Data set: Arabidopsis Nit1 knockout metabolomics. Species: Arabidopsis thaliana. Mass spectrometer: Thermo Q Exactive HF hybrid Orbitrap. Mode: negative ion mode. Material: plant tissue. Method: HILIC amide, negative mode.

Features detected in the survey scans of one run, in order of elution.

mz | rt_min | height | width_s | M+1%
236.060 | 9.07 | 3.4e5 | 4 | -
85.028 | 9.07 | 2.8e5 | 5 | -
114.018 | 9.07 | 2.7e6 | 1 | -
307.115 | 9.07 | 2.5e6 | 4 | 13
91.058 | 9.07 | 2.4e6 | 3 | -
193.035 | 9.07 | 2.0e6 | 10 | -
251.041 | 9.07 | 1.9e6 | 11 | 10
134.042 | 9.07 | 1.9e6 | 3 | -
275.041 | 9.07 | 1.8e6 | 4 | 10
223.046 | 9.07 | 1.5e6 | 5 | -
71.012 | 9.07 | 1.3e6 | 4 | -
149.008 | 9.07 | 1.2e6 | 4 | -
75.007 | 9.07 | 1.2e6 | 4 | -
129.018 | 9.07 | 1.1e6 | 4 | -
163.024 | 9.07 | 1.1e6 | 12 | -
385.045 | 9.07 | 9.7e5 | 2 | -
202.035 | 9.07 | 9.5e5 | 4 | -
415.055 | 9.07 | 7.8e5 | 3 | -
118.997 | 9.07 | 5.7e5 | 8 | -
297.083 | 9.07 | 5.3e5 | 3 | -
241.046 | 9.07 | 5.3e5 | 13 | -
179.019 | 9.07 | 4.7e5 | 5 | -
307.031 | 9.07 | 4.1e5 | 7 | -
133.902 | 9.07 | 4.1e5 | 3 | -
131.613 | 9.07 | 4.0e5 | 4 | -
130.195 | 9.07 | 3.8e5 | 3 | -
302.136 | 9.07 | 3.8e5 | 3 | -
427.018 | 9.07 | 3.6e5 | 2 | -
474.147 | 9.07 | 3.4e5 | 2 | -
103.002 | 9.07 | 3.2e5 | 4 | -
117.015 | 9.07 | 3.2e5 | 3 | -
100.932 | 9.07 | 3.0e5 | 14 | -
165.078 | 9.07 | 2.9e5 | 6 | -
127.003 | 9.07 | 2.8e5 | 4 | -
287.050 | 9.08 | 2.6e6 | 3 | 9
271.050 | 9.08 | 2.4e6 | 3 | 10
303.024 | 9.08 | 5.1e5 | 3 | -
317.015 | 9.08 | 4.7e5 | 5 | -
261.073 | 9.08 | 3.4e5 | 5 | -
114.018 | 9.09 | 3.3e6 | 2 | -
